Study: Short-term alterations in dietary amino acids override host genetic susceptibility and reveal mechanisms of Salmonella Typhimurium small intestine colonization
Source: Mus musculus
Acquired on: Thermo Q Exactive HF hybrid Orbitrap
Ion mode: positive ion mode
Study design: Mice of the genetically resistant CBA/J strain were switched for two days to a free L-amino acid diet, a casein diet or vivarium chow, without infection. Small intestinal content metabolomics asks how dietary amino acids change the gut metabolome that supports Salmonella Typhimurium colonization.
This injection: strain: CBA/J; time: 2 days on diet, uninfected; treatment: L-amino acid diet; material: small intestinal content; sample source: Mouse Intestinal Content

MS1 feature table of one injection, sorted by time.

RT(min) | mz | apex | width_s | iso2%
4.74 | 94.0654 | 7.9e5 | 6 | -
4.74 | 137.4783 | 4.4e5 | 6 | -
4.75 | 143.1180 | 1.8e6 | 3 | -
4.75 | 176.1646 | 9.3e5 | 3 | -
4.76 | 146.0924 | 2.0e6 | 1 | -
4.76 | 263.1389 | 1.2e6 | 6 | -
4.76 | 238.0934 | 9.6e5 | 6 | -
4.76 | 136.6654 | 4.4e5 | 6 | -
4.76 | 93.0574 | 4.4e5 | 7 | -
4.77 | 188.0706 | 5.3e5 | 1 | -
4.77 | 126.0913 | 1.8e6 | 7 | -
4.78 | 143.1179 | 1.9e6 | 4 | -
4.78 | 176.1645 | 1.0e6 | 4 | -
4.78 | 494.8113 | 1.2e6 | 1 | -
4.79 | 74.0964 | 3.7e6 | 6 | -
4.80 | 642.4181 | 1.5e6 | 7 | 7
4.80 | 205.1264 | 1.5e6 | 5 | -
4.80 | 287.1600 | 6.1e5 | 6 | -
4.80 | 278.1709 | 6.0e5 | 3 | -
4.81 | 913.5150 | 2.0e6 | 5 | 17
4.81 | 290.1596 | 2.2e6 | 5 | -
4.81 | 154.0611 | 1.9e6 | 2 | -
4.81 | 233.1132 | 9.7e5 | 5 | -
4.81 | 159.0917 | 8.9e5 | 2 | -
4.82 | 494.8114 | 8.1e5 | 1 | -
4.82 | 215.1027 | 1.3e6 | 5 | -
4.82 | 167.0896 | 8.9e5 | 1 | -
4.83 | 154.0612 | 2.0e6 | 3 | -
4.83 | 226.1437 | 5.3e5 | 6 | -
4.83 | 437.2029 | 1.5e6 | 4 | -
4.84 | 191.0894 | 2.6e6 | 2 | -
4.84 | 332.2177 | 1.5e6 | 7 | -
4.84 | 138.0745 | 2.7e6 | 1 | -
4.84 | 782.9111 | 1.3e6 | 7 | -
4.84 | 398.1921 | 8.5e5 | 4 | -
4.85 | 159.0918 | 1.9e6 | 2 | -
4.85 | 147.0958 | 1.3e6 | 1 | -
4.85 | 791.4243 | 1.1e6 | 7 | -
4.85 | 463.2583 | 6.4e5 | 6 | -
4.85 | 885.4573 | 6.0e5 | 5 | 14
4.85 | 550.3235 | 3.2e6 | 5 | 7
4.86 | 639.2183 | 4.6e5 | 4 | -
4.86 | 103.0543 | 3.0e6 | 2 | -
4.86 | 295.1652 | 7.0e5 | 6 | -
4.87 | 302.2073 | 2.2e6 | 6 | -
4.87 | 159.0917 | 2.1e6 | 2 | -
4.87 | 128.1310 | 1.8e6 | 1 | -
4.87 | 157.0761 | 1.2e6 | 4 | -
4.87 | 865.4505 | 7.1e5 | 6 | -
4.87 | 884.9560 | 6.8e5 | 5 | 25
4.88 | 173.1303 | 6.2e5 | 2 | -
4.88 | 495.2812 | 5.2e5 | 5 | -
4.88 | 209.1194 | 1.0e6 | 6 | -
4.89 | 146.0601 | 1.6e6 | 6 | -
4.89 | 412.2056 | 1.3e6 | 4 | -
4.89 | 334.1799 | 9.3e5 | 5 | -
4.89 | 492.2815 | 9.1e5 | 4 | -
4.89 | 144.0809 | 8.4e5 | 6 | -
4.89 | 132.0808 | 6.6e5 | 6 | -
4.89 | 793.9020 | 8.0e5 | 7 | -
4.89 | 192.0928 | 6.4e5 | 6 | -
4.90 | 242.1862 | 7.5e5 | 5 | -
4.90 | 477.2707 | 5.7e5 | 11 | -
4.90 | 373.2444 | 8.2e5 | 14 | -
4.91 | 288.1917 | 2.9e6 | 5 | -
4.91 | 146.1176 | 1.0e6 | 2 | -
4.91 | 145.1336 | 3.0e6 | 3 | -
4.91 | 131.0492 | 1.5e6 | 6 | -
4.91 | 149.0598 | 1.1e6 | 3 | -
4.91 | 359.2286 | 9.9e5 | 9 | -
4.91 | 310.1735 | 9.3e5 | 4 | -
4.91 | 565.1551 | 9.2e5 | 8 | -
4.91 | 107.0491 | 9.0e5 | 6 | -
4.91 | 530.2972 | 7.6e5 | 13 | -
4.91 | 361.2079 | 5.5e5 | 5 | -
4.91 | 433.2444 | 5.3e5 | 15 | -
4.92 | 617.2715 | 9.2e5 | 5 | -
4.92 | 91.0545 | 7.3e5 | 7 | -
4.92 | 118.0650 | 1.9e6 | 7 | -
4.92 | 227.0790 | 1.4e6 | 4 | -
4.92 | 173.1303 | 1.4e6 | 3 | -
4.92 | 399.2600 | 9.3e5 | 8 | -
4.93 | 215.1391 | 3.7e6 | 7 | -
4.93 | 145.1336 | 3.1e6 | 4 | -
4.93 | 186.0874 | 1.2e6 | 6 | -
4.93 | 167.0834 | 6.3e5 | 5 | -
4.93 | 431.1924 | 4.5e5 | 4 | -
4.93 | 127.1247 | 1.2e6 | 4 | -
4.93 | 230.1136 | 8.7e5 | 5 | -
4.93 | 366.1658 | 6.7e5 | 4 | -
4.93 | 219.0877 | 5.9e5 | 6 | -
4.93 | 236.1223 | 4.8e5 | 8 | -
4.94 | 191.0895 | 2.7e6 | 2 | -
4.94 | 360.1915 | 4.8e5 | 37 | -
4.94 | 314.2072 | 4.6e5 | 14 | -
4.94 | 206.1006 | 2.7e6 | 2 | -
4.94 | 305.1606 | 1.6e6 | 6 | -
4.94 | 524.2537 | 1.4e6 | 5 | 5
4.94 | 173.1303 | 1.3e6 | 2 | -
4.94 | 392.1813 | 8.5e5 | 5 | -
4.94 | 227.1026 | 7.4e5 | 32 | -
4.94 | 587.1371 | 6.0e5 | 5 | -
4.95 | 494.8115 | 2.0e6 | 1 | -
4.95 | 86.0968 | 1.0e6 | 2 | -
4.95 | 166.0823 | 9.8e5 | 5 | -
4.96 | 74.0964 | 3.2e6 | 1 | -
4.97 | 546.2355 | 5.9e5 | 4 | -
4.97 | 428.2042 | 1.3e6 | 6 | -
4.97 | 451.2525 | 7.7e5 | 9 | -
4.98 | 358.1606 | 5.6e5 | 4 | -
4.98 | 514.3235 | 5.0e5 | 9 | -
4.98 | 429.2706 | 2.0e6 | 11 | -
4.98 | 111.0552 | 8.7e5 | 25 | -
4.99 | 74.0964 | 3.2e6 | 2 | -
4.99 | 494.8114 | 2.0e6 | 1 | -
5.00 | 162.0761 | 6.1e5 | 6 | -
5.00 | 256.1767 | 1.3e6 | 6 | -
5.01 | 276.1666 | 1.2e6 | 5 | -
5.01 | 254.1110 | 3.2e6 | 6 | -
5.01 | 215.0638 | 1.9e6 | 6 | -
5.01 | 227.0750 | 9.2e5 | 4 | -
5.02 | 245.1132 | 2.1e6 | 5 | -
5.02 | 215.1027 | 1.8e6 | 6 | -
5.02 | 193.0820 | 9.0e5 | 6 | -
5.02 | 267.0950 | 8.1e5 | 5 | -
5.02 | 164.1282 | 7.4e5 | 6 | -
5.02 | 131.1179 | 4.6e5 | 7 | -
5.02 | 157.1085 | 1.3e6 | 2 | -
5.02 | 173.0921 | 4.5e5 | 6 | -
5.03 | 494.8115 | 1.2e6 | 1 | -
5.04 | 324.1764 | 6.4e5 | 5 | -
5.04 | 320.1638 | 4.4e5 | 5 | -
5.05 | 157.1085 | 2.5e6 | 2 | -
5.05 | 385.2443 | 1.0e6 | 6 | -
5.05 | 513.2379 | 5.1e5 | 4 | -
5.05 | 500.2713 | 4.4e5 | 5 | -
5.06 | 87.1002 | 2.6e6 | 6 | -
5.06 | 358.1970 | 7.0e5 | 9 | -
5.07 | 123.0552 | 1.9e6 | 4 | -
5.07 | 302.1498 | 1.5e6 | 6 | -
5.07 | 470.2973 | 1.4e6 | 6 | -
5.07 | 534.2959 | 7.4e5 | 5 | 10
5.07 | 663.3883 | 7.0e5 | 5 | -
5.07 | 456.2814 | 5.6e5 | 8 | -
5.07 | 157.1085 | 2.7e6 | 3 | -
5.07 | 403.2186 | 9.9e5 | 4 | -
5.07 | 492.2792 | 6.1e5 | 5 | -
5.08 | 494.8116 | 1.7e6 | 2 | -
5.08 | 578.2969 | 4.5e5 | 2 | -
5.08 | 132.0991 | 1.4e6 | 2 | -
5.08 | 272.1240 | 4.8e5 | 5 | -
5.09 | 281.1495 | 2.5e6 | 4 | -
5.09 | 257.0743 | 2.2e6 | 5 | -
5.09 | 366.1870 | 1.7e6 | 5 | -
5.09 | 391.2185 | 6.3e5 | 7 | -
5.09 | 185.0646 | 5.5e5 | 4 | -
5.09 | 288.1917 | 6.2e5 | 6 | -
5.09 | 421.1338 | 5.1e5 | 5 | -
5.10 | 549.3203 | 1.1e6 | 6 | -
5.11 | 249.1267 | 1.1e6 | 4 | -
5.11 | 303.1913 | 5.5e5 | 6 | -
5.11 | 443.1159 | 5.2e5 | 5 | -
5.11 | 112.0505 | 1.6e6 | 6 | -
5.11 | 244.0929 | 1.4e6 | 6 | -
5.11 | 650.3845 | 8.4e5 | 4 | 6
5.11 | 279.1339 | 7.4e5 | 6 | -
5.12 | 628.4027 | 3.4e6 | 5 | 7
5.12 | 494.8116 | 1.5e6 | 1 | -
5.13 | 346.2335 | 5.8e5 | 8 | -
5.13 | 392.2025 | 8.1e5 | 5 | -
5.14 | 129.1022 | 5.0e5 | 6 | -
5.15 | 283.0900 | 1.2e6 | 5 | -
5.15 | 172.1081 | 3.3e6 | 3 | -
5.15 | 261.1082 | 1.9e6 | 6 | -
5.15 | 587.1582 | 9.3e5 | 5 | -
5.15 | 148.0605 | 4.6e5 | 6 | -
5.16 | 229.1548 | 3.9e6 | 5 | -
5.16 | 494.8116 | 1.6e6 | 1 | -
5.18 | 166.0864 | 1.9e6 | 1 | -
5.18 | 145.1085 | 1.6e6 | 2 | -
5.18 | 433.1340 | 5.0e5 | 6 | -
5.18 | 565.1757 | 1.2e6 | 6 | -
5.19 | 346.1759 | 6.7e5 | 6 | -
5.19 | 74.0964 | 3.5e6 | 13 | -
5.19 | 166.0864 | 1.9e6 | 6 | -
5.20 | 259.1289 | 6.0e5 | 5 | -
5.21 | 565.1553 | 3.1e6 | 6 | 7
5.21 | 531.3099 | 1.2e6 | 5 | -
5.21 | 513.2994 | 9.1e5 | 5 | -
5.21 | 678.4182 | 4.9e5 | 19 | -
5.22 | 118.0862 | 3.3e6 | 2 | -
5.22 | 230.1864 | 6.7e5 | 6 | -
5.22 | 193.0821 | 5.7e5 | 6 | -
5.22 | 727.8431 | 5.2e5 | 5 | -
5.23 | 145.1085 | 2.9e6 | 3 | -
5.24 | 581.2752 | 8.3e5 | 4 | -
5.24 | 965.5075 | 7.2e5 | 8 | -
5.24 | 399.2602 | 5.2e5 | 6 | -
5.24 | 728.3449 | 4.8e5 | 5 | -
5.24 | 313.1215 | 4.6e5 | 4 | -
